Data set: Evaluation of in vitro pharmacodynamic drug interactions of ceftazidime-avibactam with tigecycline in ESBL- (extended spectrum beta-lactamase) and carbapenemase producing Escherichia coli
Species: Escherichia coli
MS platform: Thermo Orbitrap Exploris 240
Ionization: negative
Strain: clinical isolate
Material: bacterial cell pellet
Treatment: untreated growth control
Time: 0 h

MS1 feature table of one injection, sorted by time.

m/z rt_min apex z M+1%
78.9591 12.42 4.7e5 - -
246.9553 12.42 2.5e5 - -
192.9115 12.42 1.6e5 - -
184.9549 12.42 1.3e5 - -
273.8832 12.42 1.3e5 - -
371.0978 12.42 1.0e5 - -
160.0253 12.42 9.0e4 - -
352.8502 12.43 8.3e4 - -
240.8429 12.43 7.8e4 - -
174.9471 12.44 5.8e5 - -
274.8723 12.44 4.0e5 - -
290.0995 12.44 9.0e4 - -
61.0183 12.45 2.0e6 - -
245.1144 12.46 4.2e5 1 10
227.1039 12.46 1.3e5 1 15
343.0916 12.46 8.5e4 - -
214.9691 12.46 8.3e4 - -
178.8845 12.47 1.4e6 - -
197.8951 12.47 1.4e6 1 12
182.9971 12.47 2.3e5 - -
198.9181 12.47 1.5e5 - -
179.8846 12.47 1.4e5 - -
401.0163 12.47 8.0e4 - -
278.9498 12.48 2.2e5 - -
158.9256 12.48 1.8e5 - -
229.0120 12.48 1.6e5 - -
232.9025 12.48 1.4e5 - -
133.9919 12.48 1.3e5 - -
236.9028 12.48 1.3e5 - -
512.8231 12.48 1.2e5 - -
207.9922 12.48 1.1e5 - -
292.9236 12.49 9.3e5 - -
174.9471 12.49 7.0e5 - -
73.0296 12.49 4.9e5 - -
216.9286 12.49 3.8e5 - -
412.8828 12.49 3.6e5 - -
254.9134 12.49 3.0e5 - -
178.9729 12.49 2.4e5 - -
334.8800 12.49 1.9e5 - -
296.8202 12.49 1.7e5 - -
428.8567 12.49 1.4e5 - -
390.9010 12.49 1.3e5 - -
414.8465 12.49 1.2e5 - -
198.9835 12.49 9.6e4 - -
510.8591 12.49 8.5e4 - -
231.0988 12.50 1.1e6 1 9
213.0882 12.50 5.0e5 1 8
329.0759 12.50 2.6e5 1 13
330.8796 12.50 2.0e5 - -
532.8413 12.50 8.8e4 - -
61.0183 12.51 2.0e6 - -
196.8891 12.51 9.5e4 - -
314.9056 12.52 5.2e5 - -
184.9858 12.52 1.7e5 - -
96.9566 12.52 9.0e4 - -
61.0181 12.54 2.1e6 - -
73.0296 12.55 4.4e5 - -
184.9586 12.55 8.5e4 - -
134.8948 12.56 4.8e5 - -
106.0412 12.56 1.0e5 - -
152.9865 12.57 3.9e5 1 4
166.9753 12.57 1.0e5 - -
257.9750 12.57 1.0e5 - -
336.8878 12.57 9.3e4 - -
548.8154 12.57 7.6e4 - -
450.8386 12.58 8.0e4 - -
434.8647 12.59 1.1e5 - -
274.8724 12.60 4.0e5 - -
314.8803 12.60 7.9e4 - -
352.8502 12.62 7.6e4 1 21
352.8618 12.62 7.5e4 - -
133.0144 12.64 3.3e5 - -
136.0438 12.64 9.3e4 - -
191.0199 12.65 1.3e6 1 7
155.0019 12.65 5.2e5 - -
272.8833 12.65 5.0e5 - -
192.9115 12.65 1.4e5 - -
61.0181 12.66 2.2e6 - -
195.9060 12.66 4.0e5 1 8
179.0383 12.66 1.6e5 - -
273.8833 12.66 1.1e5 - -
62.7836 12.67 2.8e5 - -
268.9162 12.67 1.1e5 - -
545.9810 12.69 1.2e5 1 15
462.1734 12.69 1.0e5 1 21
463.9783 12.69 9.9e4 - -
134.8949 12.70 5.0e5 - -
356.1040 12.70 1.2e5 - -
61.0182 12.71 2.2e6 - -
62.7837 12.71 7.8e5 - -
155.0019 12.71 4.9e5 - -
587.0296 12.71 3.5e5 1 18
448.0045 12.71 2.6e5 1 12
603.0037 12.71 1.7e5 1 17
523.9995 12.71 1.4e5 1 17
685.0062 12.71 1.4e5 1 17
61.0181 12.72 2.2e6 - -
73.0295 12.72 4.9e5 - -
168.9814 12.72 1.3e5 - -
205.0355 12.73 2.7e5 - -
